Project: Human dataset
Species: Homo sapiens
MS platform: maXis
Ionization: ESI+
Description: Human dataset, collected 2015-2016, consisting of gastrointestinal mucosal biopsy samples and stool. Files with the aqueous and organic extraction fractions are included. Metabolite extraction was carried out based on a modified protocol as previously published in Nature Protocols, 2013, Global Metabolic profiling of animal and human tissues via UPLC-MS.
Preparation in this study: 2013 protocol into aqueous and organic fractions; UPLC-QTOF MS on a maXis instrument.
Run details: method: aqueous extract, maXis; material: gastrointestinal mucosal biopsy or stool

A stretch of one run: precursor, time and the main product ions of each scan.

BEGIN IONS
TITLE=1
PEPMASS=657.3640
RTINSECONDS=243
110.0689 7
130.0493 3
139.0858 3
199.1035 4
226.1072 3
298.0905 3
311.1556 3
411.2549 5
443.1927 3
481.2570 3
497.5157 3
527.9899 3
529.1795 3
566.2585 3
621.6481 3
626.2615 3
647.3337 3
657.3624 100
END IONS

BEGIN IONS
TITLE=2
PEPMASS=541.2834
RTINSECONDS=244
110.0707 69
129.1018 35
153.1025 27
157.0595 25
159.0745 69
170.0372 25
174.0551 33
181.1071 33
187.0705 100
197.1031 25
216.0981 46
243.1322 33
255.1408 68
258.1039 67
287.1319 46
326.1790 34
327.1825 28
439.7471 27
END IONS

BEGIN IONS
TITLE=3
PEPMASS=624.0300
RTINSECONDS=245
289.9404 1
331.9539 2
351.9589 1
393.9694 4
413.9759 3
415.9726 2
455.9862 3
475.9919 4
477.9883 6
540.0057 14
541.0035 2
558.0153 5
622.0284 100
624.0312 3
END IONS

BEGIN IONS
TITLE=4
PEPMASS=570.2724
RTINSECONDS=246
120.0777 16
129.1015 100
130.1059 16
144.1007 15
171.1144 15
213.0843 29
215.1382 17
226.1201 19
240.1363 19
244.1318 15
276.1569 17
344.1246 18
373.1659 13
415.1724 12
423.2237 25
428.2047 13
497.2467 14
551.3179 18
END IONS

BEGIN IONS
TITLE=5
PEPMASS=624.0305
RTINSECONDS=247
289.9429 1
331.9529 2
351.9580 2
393.9685 3
413.9752 1
415.9698 1
455.9863 3
475.9907 3
477.9866 4
540.0043 12
541.0067 2
558.0154 4
622.0287 100
624.0315 2
END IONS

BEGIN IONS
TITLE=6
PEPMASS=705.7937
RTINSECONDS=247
104.0523 15
120.0813 14
129.1021 100
156.0768 15
185.1317 12
187.1463 20
195.1139 26
199.1096 13
200.1363 13
207.1131 26
213.0873 20
215.1361 14
226.1179 28
244.1275 26
321.1607 18
438.2155 13
569.2508 30
644.2638 12
END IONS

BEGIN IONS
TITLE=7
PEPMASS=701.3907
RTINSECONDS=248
110.0708 5
120.0793 2
129.1033 5
156.0777 3
167.0927 2
183.1140 2
185.0877 2
195.0854 2
197.1316 3
226.1164 2
235.1158 3
241.0836 2
258.1060 2
258.1459 2
391.1851 2
458.2227 2
584.5276 2
701.3907 100
END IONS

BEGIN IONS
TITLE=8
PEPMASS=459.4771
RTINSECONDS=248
101.0734 13
110.0714 100
120.0818 46
130.0878 16
136.0757 84
147.1139 29
166.0601 23
174.0916 14
195.0853 16
207.1213 15
212.1162 18
225.0960 13
235.1179 47
237.1225 66
257.1383 20
283.1425 15
382.1470 14
400.1590 20
END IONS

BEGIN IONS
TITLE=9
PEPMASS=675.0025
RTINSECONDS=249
110.0709 24
120.0781 14
129.1022 100
185.0871 15
213.0853 27
214.0868 16
216.1357 13
226.1199 35
240.1292 16
244.1297 27
260.1953 22
344.1265 12
344.2295 13
415.1667 19
519.2900 12
544.2008 15
631.6246 12
675.0032 34
END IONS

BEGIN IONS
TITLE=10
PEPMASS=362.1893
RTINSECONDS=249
111.0478 51
122.0726 79
127.0878 49
129.1034 68
152.0544 86
184.1046 48
213.0850 54
219.0969 68
235.1161 55
239.0815 54
264.1197 65
297.1241 49
308.9688 51
319.1911 60
337.2118 51
343.6783 49
359.6846 96
362.1877 100
END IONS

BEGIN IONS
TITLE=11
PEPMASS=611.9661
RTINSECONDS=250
110.0709 39
120.0816 26
136.0798 17
148.0732 13
166.0579 25
192.1020 14
201.1230 12
207.1218 15
235.1168 52
237.1215 100
238.1265 25
265.1176 25
285.1337 18
400.1559 12
422.1822 11
442.8947 13
523.9207 10
595.3054 13
END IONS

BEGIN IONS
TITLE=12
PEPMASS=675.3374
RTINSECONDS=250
110.0721 24
129.1016 100
130.0488 18
213.0837 26
216.1329 21
226.1182 25
240.1333 21
244.1239 28
258.1506 17
260.1906 20
344.1250 38
387.1851 18
415.1662 17
433.2663 22
456.6799 16
638.2908 18
663.3127 18
675.3394 23
END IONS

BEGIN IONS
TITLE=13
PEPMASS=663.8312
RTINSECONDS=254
104.0527 39
129.1009 36
136.0789 31
141.0994 19
156.0847 18
159.0908 18
183.1481 17
199.1026 23
203.1230 55
229.1536 100
240.1258 19
292.1401 20
297.1521 27
325.1885 19
368.1928 20
412.1869 19
602.0117 18
622.0222 94
END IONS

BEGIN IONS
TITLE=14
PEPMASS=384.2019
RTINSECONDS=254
110.0712 13
118.0953 11
133.0997 10
136.0762 17
143.0384 11
144.0741 13
194.9755 10
231.0922 10
290.0028 10
291.1442 11
313.1351 11
316.1216 11
330.1916 12
359.6920 11
370.6983 11
381.6974 17
382.1945 11
384.2029 100
END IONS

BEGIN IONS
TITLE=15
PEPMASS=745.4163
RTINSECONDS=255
110.0718 3
129.1004 4
136.0797 4
169.0950 4
183.1508 3
201.1210 4
213.0792 3
229.1147 3
240.1319 3
251.1103 4
267.1134 5
469.2305 3
482.8454 3
525.2824 3
640.8685 6
682.0000 3
725.4282 3
745.4128 100
END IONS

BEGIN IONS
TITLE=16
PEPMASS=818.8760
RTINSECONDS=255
110.0696 14
120.0792 25
129.1024 100
201.1221 14
218.1510 24
226.1173 67
244.1279 66
258.1118 13
272.1652 13
315.1537 15
333.1750 21
401.1469 14
452.2083 14
638.3135 15
643.2634 15
801.3154 18
810.3820 13
818.8807 77
END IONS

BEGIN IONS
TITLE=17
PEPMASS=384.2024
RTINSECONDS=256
51.9003 17
120.1022 18
145.0174 22
156.1032 19
187.0834 19
187.1143 19
188.0738 22
232.0441 18
279.1309 21
287.8597 19
301.0048 21
317.3755 18
325.2199 24
339.2113 18
357.0587 22
371.2389 19
377.1777 19
384.1983 100
END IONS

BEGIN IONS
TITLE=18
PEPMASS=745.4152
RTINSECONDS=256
110.0729 7
129.1010 11
173.0963 9
213.0845 9
217.1394 9
241.0768 10
274.1436 8
314.1447 9
326.1840 7
366.1412 7
425.2287 7
524.2740 9
622.0212 7
663.3355 8
705.9885 8
715.3228 7
723.9879 10
745.4163 100
END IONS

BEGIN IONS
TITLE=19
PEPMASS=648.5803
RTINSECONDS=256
110.0728 100
120.0789 28
129.1031 52
146.0610 44
155.0832 44
157.1328 33
162.0988 25
185.1270 60
195.1146 29
235.1174 34
269.1596 26
275.1245 38
321.1719 26
351.1723 25
370.1928 26
574.2725 27
583.3125 26
602.7917 25
END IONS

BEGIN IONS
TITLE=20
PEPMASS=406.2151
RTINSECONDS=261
120.0850 12
129.1033 22
133.1129 14
144.0792 12
169.1249 11
182.0581 12
245.0842 11
250.7761 12
251.1576 13
259.1302 12
301.9151 13
305.0285 12
319.0580 11
319.1878 12
366.6783 13
389.1463 18
404.2145 13
406.2171 100
END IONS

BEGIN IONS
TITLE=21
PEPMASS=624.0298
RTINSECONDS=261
331.9547 2
351.9585 1
393.9687 3
413.9760 2
415.9713 2
455.9874 2
475.9907 4
477.9880 4
540.0048 13
541.0058 1
558.0166 5
622.0284 100
624.0328 3
END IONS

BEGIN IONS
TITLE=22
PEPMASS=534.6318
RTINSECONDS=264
120.0818 40
129.1025 100
130.0524 16
147.0786 18
158.0969 28
173.1298 37
183.1113 18
199.1096 32
200.1099 21
200.1386 21
201.1238 49
213.0816 18
227.1033 41
228.1313 26
229.1207 22
275.1670 41
374.1678 35
410.2263 21
END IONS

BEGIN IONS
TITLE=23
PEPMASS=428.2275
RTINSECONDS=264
99.0521 5
101.0147 7
129.1055 7
133.0850 9
144.0752 9
168.0577 6
170.0567 13
177.1102 6
189.0486 8
201.1217 7
209.1047 6
233.0737 7
234.1285 7
324.1514 8
363.1542 6
425.7299 6
426.2127 10
428.2286 100
END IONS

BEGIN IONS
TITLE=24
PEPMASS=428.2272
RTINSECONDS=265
120.0827 14
129.1013 5
142.0500 5
144.0773 6
170.0522 11
187.1083 8
189.0401 7
192.0853 5
197.1230 7
205.0740 6
217.1056 5
233.0653 6
242.1086 7
307.1421 6
367.1425 6
381.2020 5
425.2055 7
428.2288 100
END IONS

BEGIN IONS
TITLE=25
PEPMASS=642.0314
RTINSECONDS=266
110.0707 48
129.1026 57
171.1104 30
181.0954 38
198.1212 41
199.1067 37
201.1252 52
202.1220 37
226.1181 100
229.1207 41
312.1929 28
325.1851 54
361.2035 29
485.2816 28
495.2537 42
546.2954 56
547.2987 41
602.0223 39
END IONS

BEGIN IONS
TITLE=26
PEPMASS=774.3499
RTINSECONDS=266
110.0714 59
158.0445 41
174.0520 18
201.1207 28
203.0630 19
231.0616 39
273.0676 30
300.1554 16
316.1536 15
321.1628 18
360.1097 23
370.0791 16
388.0978 100
389.0985 20
473.1825 37
501.1795 49
502.1825 21
572.2236 83
END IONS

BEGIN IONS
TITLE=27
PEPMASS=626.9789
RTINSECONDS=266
102.0567 13
129.1020 44
167.0824 18
185.0933 23
199.1074 15
201.1220 18
209.0921 20
217.1560 16
226.1181 42
280.1657 14
296.1440 17
298.1754 15
401.2373 19
477.9887 13
530.1896 20
542.0143 21
623.0308 17
624.0302 100
END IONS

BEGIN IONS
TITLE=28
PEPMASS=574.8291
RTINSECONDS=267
115.0862 24
129.1037 41
157.0972 33
171.1103 34
181.0980 36
183.1146 24
185.0898 35
187.1444 57
198.1227 22
201.1266 62
215.1021 26
215.1360 25
226.1208 100
228.1301 26
229.1178 50
325.1877 42
453.2768 27
460.2514 22
END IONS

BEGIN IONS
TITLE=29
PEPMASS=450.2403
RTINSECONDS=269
110.0694 8
129.1013 5
133.0862 8
144.0765 11
166.0881 7
177.1120 5
183.0828 5
201.1289 5
218.1084 8
240.1075 6
256.1022 5
277.0959 6
339.2053 6
447.2330 10
447.7374 8
448.2381 5
448.7307 6
450.2415 100
END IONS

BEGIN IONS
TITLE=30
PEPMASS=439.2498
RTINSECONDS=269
120.0808 29
129.1043 30
133.0864 100
136.0771 54
137.0832 26
158.0088 23
175.0935 45
177.1130 96
178.1126 29
188.0937 34
193.1061 33
221.1370 34
242.1171 24
331.1716 36
332.1699 27
367.2047 23
387.6600 22
414.1760 25
END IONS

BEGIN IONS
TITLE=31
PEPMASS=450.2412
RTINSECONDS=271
143.0796 10
149.1311 6
169.1017 8
171.0717 8
174.0678 7
226.1549 6
235.1162 8
251.0853 8
253.1646 7
264.0487 7
266.1647 6
279.0678 6
388.6716 7
403.2085 7
444.2159 9
447.2272 9
447.7328 14
450.2403 100
END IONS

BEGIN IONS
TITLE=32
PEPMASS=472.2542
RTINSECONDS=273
101.0727 3
133.0891 3
144.0748 6
166.0882 3
177.1127 3
196.0749 2
221.1417 3
227.0974 2
228.1358 2
271.1152 3
277.0979 5
325.2002 3
329.1656 2
347.1664 2
469.2433 9
469.7446 7
470.2479 5
472.2537 100
END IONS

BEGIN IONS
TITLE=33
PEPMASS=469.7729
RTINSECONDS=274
124.0766 20
133.0869 100
144.0770 31
177.1135 77
185.0890 21
188.1025 29
196.0821 22
207.0492 22
251.0866 31
262.1216 53
265.0910 25
265.1591 21
277.0963 26
303.1142 23
331.1667 26
395.2081 21
447.7401 40
461.1825 25
END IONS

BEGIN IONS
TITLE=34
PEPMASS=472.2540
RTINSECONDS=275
129.0982 11
136.0743 5
144.0759 5
144.1188 4
156.0850 4
162.9653 3
177.1076 5
202.0698 3
202.1155 5
221.1417 4
255.1507 3
277.0957 3
314.6725 3
463.2363 3
469.2526 6
469.7507 7
470.2427 7
472.2549 100
END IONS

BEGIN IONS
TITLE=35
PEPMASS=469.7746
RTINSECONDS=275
120.0799 44
129.0549 30
133.0866 72
166.0871 57
177.1145 100
181.1329 31
188.0984 39
233.0700 43
262.1248 47
277.0959 32
350.0946 30
356.0179 33
409.1809 33
419.6822 32
435.2030 35
447.2375 37
447.7354 41
448.2355 35
END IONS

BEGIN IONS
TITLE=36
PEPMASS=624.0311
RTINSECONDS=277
289.9441 1
331.9509 2
393.9688 3
413.9767 2
415.9700 2
455.9843 3
457.9819 1
475.9923 3
477.9886 5
540.0048 12
541.0063 2
558.0145 4
622.0288 100
624.0317 3
END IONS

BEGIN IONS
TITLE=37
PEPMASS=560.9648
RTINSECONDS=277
110.0726 15
129.1021 16
132.0771 13
146.0583 23
159.0898 27
166.0619 22
188.0699 100
189.0748 11
199.1094 10
205.0950 29
210.1438 12
227.1059 12
237.1332 58
251.1507 14
349.1746 12
350.2187 20
353.2137 10
451.2626 10
END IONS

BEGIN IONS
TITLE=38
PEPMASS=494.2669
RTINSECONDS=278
120.0806 2
133.0859 2
144.0759 5
177.1108 6
178.1110 2
207.0510 2
221.1400 4
233.0703 2
303.1084 2
305.1609 2
337.1743 2
375.2018 2
409.1729 2
471.2379 2
491.2609 6
491.7641 5
492.2596 3
494.2672 100
END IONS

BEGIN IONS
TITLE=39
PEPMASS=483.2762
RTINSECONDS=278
93.0460 13
110.0730 25
124.0795 23
129.1059 19
133.0847 100
134.0892 27
146.0943 18
166.0891 35
173.0924 14
177.1110 74
178.1145 14
201.1277 12
221.1445 21
223.1494 14
265.1592 21
284.1677 14
324.0871 13
339.2251 14
END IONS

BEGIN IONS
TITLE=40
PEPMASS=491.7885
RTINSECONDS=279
102.0555 45
110.0680 61
120.0774 43
129.0999 44
133.0848 100
144.0758 73
166.0868 91
177.1129 52
221.1422 43
233.0723 74
240.1109 36
251.0820 45
277.0992 66
293.1343 53
303.1456 40
305.1568 42
365.1430 38
393.1951 37
END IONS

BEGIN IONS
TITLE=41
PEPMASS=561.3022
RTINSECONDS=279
110.0725 23
129.1026 32
138.0679 12
146.0593 25
147.0601 13
159.0912 36
166.0598 18
188.0723 100
199.1071 14
205.0965 30
209.1395 15
220.1063 17
226.1538 16
227.1038 19
237.1309 43
240.1391 12
251.1535 31
350.2159 20
END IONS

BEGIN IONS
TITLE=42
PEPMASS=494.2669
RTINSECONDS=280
129.1011 9
133.0831 4
144.0749 4
147.0701 4
161.0604 4
166.0959 6
177.1130 7
188.1158 4
222.1418 4
224.0979 4
226.1490 6
236.0847 5
240.1106 4
374.2054 4
491.2655 12
491.7600 12
492.2625 8
494.2686 100
END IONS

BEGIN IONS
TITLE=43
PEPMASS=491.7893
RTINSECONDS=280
122.0644 52
129.1039 68
133.0863 83
144.0750 100
177.1054 74
177.1091 94
182.0959 51
185.1270 82
221.1344 55
226.1224 51
250.9750 61
265.1092 54
330.0039 54
331.1763 53
334.3093 51
379.0680 51
427.2549 52
484.1826 52
END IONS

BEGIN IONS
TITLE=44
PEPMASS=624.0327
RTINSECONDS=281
269.9350 1
289.9418 1
331.9532 2
351.9559 1
393.9673 2
413.9749 2
415.9699 1
455.9853 3
457.9836 1
475.9919 4
477.9876 5
540.0045 12
541.0085 2
558.0167 4
622.0284 100
624.0319 3
END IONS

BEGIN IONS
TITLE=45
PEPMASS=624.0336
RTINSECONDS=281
269.9368 1
289.9411 1
331.9528 2
351.9595 2
373.9658 1
393.9691 4
413.9752 2
415.9698 2
455.9851 3
457.9858 1
475.9923 4
477.9887 5
540.0046 15
541.0081 2
558.0156 5
622.0283 100
624.0334 3
END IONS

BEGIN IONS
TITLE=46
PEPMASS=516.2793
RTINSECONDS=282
110.0755 3
133.0829 4
134.0874 2
144.0797 3
159.0863 2
177.1116 4
187.0994 2
201.1269 2
221.1390 2
233.0579 2
235.1144 2
239.1555 2
277.0913 2
305.1503 2
513.2708 5
513.7717 5
514.2701 2
516.2807 100
END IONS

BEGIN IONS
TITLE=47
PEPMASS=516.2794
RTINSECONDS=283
111.0452 2
129.1024 2
133.0848 4
144.0758 2
155.0730 2
159.0938 2
177.1110 2
188.1027 2
201.1190 2
221.1372 2
249.1086 2
327.1537 2
421.1797 2
487.2438 2
513.2711 6
513.7761 8
514.2644 2
516.2791 100
END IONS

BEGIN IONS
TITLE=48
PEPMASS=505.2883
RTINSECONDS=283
102.0657 19
124.0823 22
129.1008 38
133.0847 100
144.0785 29
167.0885 23
177.1101 74
178.1321 20
199.1047 26
201.1292 25
221.1300 36
261.1347 23
282.8205 20
305.1617 20
371.2313 20
391.1970 28
407.2094 20
505.2866 24
END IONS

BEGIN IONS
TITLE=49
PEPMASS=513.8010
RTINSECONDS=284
120.0823 48
129.1049 69
133.0860 100
136.0746 50
144.0773 86
152.0595 55
177.1109 100
185.0944 38
189.0417 40
199.1860 38
235.1185 74
240.1037 41
284.1341 43
287.1432 58
391.1966 60
435.2170 40
481.2484 44
491.7610 49
END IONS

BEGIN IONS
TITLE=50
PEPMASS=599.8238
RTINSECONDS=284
110.0705 72
127.0898 17
129.1022 50
130.0657 35
159.0911 30
169.1322 100
170.0615 20
201.1243 25
213.0841 38
216.1338 34
226.1551 17
229.1512 36
238.1132 18
270.1723 18
286.1797 22
312.1548 47
397.2309 26
484.2830 21
END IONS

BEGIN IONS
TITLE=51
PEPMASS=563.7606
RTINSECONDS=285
110.0717 43
120.0825 28
129.1022 15
136.0771 60
166.0606 17
192.1007 23
201.1219 16
235.1167 40
237.1213 100
238.1266 23
257.1378 17
265.1154 16
285.1347 21
364.1739 17
382.1560 25
382.1855 22
400.1595 15
498.2157 21
END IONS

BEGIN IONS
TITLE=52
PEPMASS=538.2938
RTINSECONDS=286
110.0700 2
133.0864 3
144.0764 5
166.0906 5
177.1117 4
178.1136 1
188.1023 2
221.1367 2
265.1752 1
391.1840 2
419.2247 1
479.2563 1
513.2759 2
514.2676 1
535.2886 4
535.7921 6
536.2877 2
538.2922 100
END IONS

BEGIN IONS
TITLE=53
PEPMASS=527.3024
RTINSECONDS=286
102.0680 15
110.0714 21
115.0485 12
124.0790 17
133.0864 100
136.0752 11
144.0756 43
146.0925 20
166.0891 15
177.1108 49
179.1190 12
201.1294 13
221.1386 31
277.0903 14
301.1895 11
309.1958 12
375.1923 11
393.1998 16
END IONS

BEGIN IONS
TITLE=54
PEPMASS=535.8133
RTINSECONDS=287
110.0725 43
120.0792 40
124.0823 52
129.1020 79
130.0675 43
133.0864 90
134.0906 47
144.0750 91
152.0569 43
166.0882 42
177.1151 100
188.1049 68
196.0860 58
199.1070 42
213.0871 48
240.1067 48
284.1252 51
513.2621 42
END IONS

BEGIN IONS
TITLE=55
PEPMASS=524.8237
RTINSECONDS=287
110.0771 22
115.0784 23
129.1021 23
133.0867 100
144.0742 27
146.0930 27
155.0967 27
166.0887 39
167.1161 24
177.0349 20
177.1109 38
195.0793 25
221.1380 29
243.1255 19
269.1263 21
482.2487 21
499.2484 22
523.2780 20
END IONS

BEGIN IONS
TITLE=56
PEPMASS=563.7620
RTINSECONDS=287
110.0713 43
120.0822 22
129.1012 29
135.0672 15
136.0758 37
137.0770 23
166.0601 27
192.1037 17
207.1199 16
235.1178 30
237.1222 100
238.1227 22
244.1600 18
265.1173 18
382.1608 16
382.1850 17
467.1736 16
497.2182 16
END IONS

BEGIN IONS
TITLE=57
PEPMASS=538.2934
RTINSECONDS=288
129.1029 6
130.0675 4
132.0771 4
133.0869 6
141.1026 4
144.0765 6
177.1110 9
187.0591 4
189.0380 4
195.1090 4
213.0866 4
226.1485 5
227.0976 4
243.1195 4
535.2859 9
535.7840 6
536.2905 4
538.2941 100
END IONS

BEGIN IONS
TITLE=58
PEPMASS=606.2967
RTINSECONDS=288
110.0718 100
120.0781 51
129.1019 77
136.0760 49
159.0730 25
166.0588 41
167.0633 26
185.1347 29
187.1064 25
235.1151 36
237.1233 68
257.1303 28
264.1023 28
283.1561 27
285.1330 29
412.2041 27
490.2326 28
590.2758 32
END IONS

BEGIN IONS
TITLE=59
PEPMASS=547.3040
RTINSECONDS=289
104.0555 35
110.0705 24
120.0828 36
124.0839 28
127.0909 33
129.1020 49
133.0870 64
156.0806 24
177.1111 61
183.1085 34
185.0910 39
188.0977 27
201.1241 72
213.0840 100
214.0852 24
226.1561 38
246.1852 24
528.3528 24
END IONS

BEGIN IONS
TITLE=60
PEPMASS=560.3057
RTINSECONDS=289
110.0709 3
120.0795 3
129.1013 2
133.0843 4
144.0763 3
159.0924 2
166.0892 3
177.1109 2
213.0887 2
218.0976 2
237.1267 1
265.1136 2
316.1677 1
557.3015 3
557.8019 3
558.2985 2
558.8043 2
560.3068 100
END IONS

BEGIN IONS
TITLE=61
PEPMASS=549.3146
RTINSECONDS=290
102.0685 21
124.0777 20
127.0875 18
129.1012 22
133.0859 95
144.0764 47
155.0971 15
166.0912 36
173.1299 24
175.0964 19
177.1121 100
185.0867 28
188.1013 17
199.1066 23
201.1246 19
213.0854 27
221.1334 23
265.1620 28
END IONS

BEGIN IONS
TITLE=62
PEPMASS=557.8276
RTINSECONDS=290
110.0724 37
120.0804 30
129.0994 38
133.0856 100
144.0764 70
155.0785 26
155.0978 34
166.0903 80
177.1118 95
188.1046 30
201.1199 32
210.1177 25
226.1503 24
233.0691 38
240.1130 29
435.2153 26
479.2473 32
503.1914 32
END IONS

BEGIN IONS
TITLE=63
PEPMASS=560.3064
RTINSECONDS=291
129.1014 6
133.0841 4
136.0706 3
143.0757 3
144.0785 5
159.0958 3
168.1179 3
177.1121 4
185.0905 3
188.1026 3
191.0838 3
201.1203 3
213.0827 3
229.1264 3
298.1544 2
557.2948 4
557.7990 6
560.3063 100
END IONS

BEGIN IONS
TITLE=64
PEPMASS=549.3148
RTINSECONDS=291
111.0767 27
120.0796 27
129.1054 38
133.0852 100
177.1132 32
185.0909 24
188.1012 20
201.1194 25
213.0826 20
221.1069 25
221.1336 25
229.1170 21
258.1446 23
260.2175 17
284.1878 17
305.1553 20
342.1309 17
479.2474 21
END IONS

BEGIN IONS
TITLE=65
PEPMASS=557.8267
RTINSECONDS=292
110.0730 76
120.0808 100
129.1027 81
133.0878 62
166.0869 61
173.0557 44
173.1309 47
188.1076 37
195.0852 45
200.1338 36
201.1230 42
213.0865 80
215.1006 43
221.1362 49
226.1496 45
269.1667 38
379.1416 48
427.1693 49
END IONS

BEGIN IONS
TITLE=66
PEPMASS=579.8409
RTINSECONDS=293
110.0706 14
120.0804 13
124.0801 14
129.1018 24
132.1037 11
133.0863 100
144.0759 49
159.0869 12
166.0895 45
177.1123 51
187.1063 17
188.1021 28
210.1147 25
213.0857 17
221.1380 17
303.1038 12
419.2322 12
558.2897 12
END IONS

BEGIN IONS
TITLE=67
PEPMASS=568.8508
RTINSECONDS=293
102.0677 24
110.0733 24
120.0788 21
124.0792 18
129.1022 19
131.0712 12
133.0855 100
144.0777 38
155.0945 16
166.0889 11
177.1096 55
188.1074 20
213.0845 13
219.1243 18
221.1378 21
237.1238 12
375.1867 13
567.2930 15
END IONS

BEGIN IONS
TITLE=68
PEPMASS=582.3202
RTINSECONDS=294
110.0710 3
112.0858 3
129.1015 5
133.0854 7
144.0753 9
159.0919 4
166.0574 3
166.0861 5
170.0574 3
177.1121 6
188.1003 3
213.0842 3
340.1605 3
519.2966 3
579.3136 3
579.8235 7
580.3206 4
582.3190 100
END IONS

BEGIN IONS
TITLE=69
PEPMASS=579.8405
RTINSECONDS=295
120.0827 41
122.0616 35
129.1031 60
130.0608 31
133.0835 74
144.0771 100
159.0925 30
166.0910 33
177.1120 58
210.1076 25
213.0839 23
217.0879 38
226.1619 34
227.1551 26
233.0743 28
344.1603 23
441.0423 24
561.2125 23
END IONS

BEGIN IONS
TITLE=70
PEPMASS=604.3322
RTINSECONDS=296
110.0717 4
129.1020 3
133.0864 5
144.0765 9
150.0646 2
156.1008 2
166.0907 2
167.0905 2
177.1123 5
210.1140 3
213.0886 2
221.1367 3
237.1326 2
382.1572 2
601.3237 4
601.8236 4
602.3241 3
604.3335 100
END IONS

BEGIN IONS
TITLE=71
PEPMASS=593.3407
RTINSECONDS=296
110.0713 15
113.0592 15
120.0826 28
124.0822 15
129.1021 39
133.0866 100
136.0780 14
144.0763 82
155.0985 21
166.0928 38
168.1029 15
175.1005 15
177.1117 79
188.1021 31
221.1354 23
265.1596 29
435.2143 19
523.2805 19
END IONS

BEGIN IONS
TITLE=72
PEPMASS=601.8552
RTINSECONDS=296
110.0715 53
120.0802 32
129.1034 26
133.0863 85
136.0738 33
144.0763 100
146.0632 20
166.0891 75
177.1106 58
188.1029 29
199.0952 20
221.1364 46
232.1295 37
240.1074 22
275.1232 21
292.1456 27
349.1933 21
479.2351 21
END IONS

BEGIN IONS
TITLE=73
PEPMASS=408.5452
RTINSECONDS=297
108.0458 40
111.0410 54
131.0640 70
137.0590 45
145.0175 48
152.0578 52
161.0635 52
163.0259 42
175.0812 38
189.0439 100
196.0829 54
207.0521 49
233.0693 93
259.0759 40
277.0964 98
323.2309 51
366.1681 41
393.8627 75
END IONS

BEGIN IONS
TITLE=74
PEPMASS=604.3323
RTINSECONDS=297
110.0727 7
129.1035 4
133.0865 3
144.0768 5
155.0814 3
159.0914 3
177.1110 6
188.1019 4
201.1201 2
221.1312 3
264.1517 3
349.1769 3
458.2453 2
507.2630 2
601.3197 5
601.8233 3
602.3237 4
604.3321 100
END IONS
